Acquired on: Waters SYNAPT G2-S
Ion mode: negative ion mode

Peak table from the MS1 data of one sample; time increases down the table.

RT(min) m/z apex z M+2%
1.55 262.002 4.6e2 - -
1.55 287.089 4.5e2 - -
1.55 327.130 4.2e2 - -
1.55 428.044 4.2e2 - -
1.55 598.249 3.8e2 - -
1.55 174.955 3.4e2 - -
1.57 203.997 1.5e3 - -
1.57 186.077 1.4e3 - -
1.57 245.115 7.9e2 - -
1.57 248.970 6.7e2 - -
1.57 266.033 5.5e2 - -
1.57 495.080 4.2e2 - -
1.57 440.085 3.9e2 - -
1.57 200.986 3.6e2 - -
1.57 388.088 1.9e2 - -
1.57 125.061 1.7e2 - -
1.59 540.244 1.6e3 - -
1.59 121.029 1.3e3 - -
1.59 220.993 8.5e2 - -
1.59 341.145 6.5e2 - -
1.59 227.056 4.9e2 - -
1.59 128.071 4.0e2 - -
1.59 280.973 3.8e2 - -
1.59 290.032 2.4e2 - -
1.59 287.984 1.5e2 - -
1.60 354.083 8.7e2 - -
1.60 116.071 7.6e2 - -
1.60 177.009 7.2e2 - -
1.60 360.141 7.1e2 - -
1.60 276.020 3.7e2 - -
1.60 307.103 3.3e2 - -
1.60 478.091 3.1e2 - -
1.60 285.053 2.4e2 - -
1.62 172.061 1.1e3 - -
1.62 470.094 8.2e2 - -
1.62 135.044 2.1e2 - -
1.64 244.082 2.3e3 - -
1.64 234.992 2.2e3 - -
1.64 211.072 2.1e3 - -
1.64 160.040 1.6e3 - -
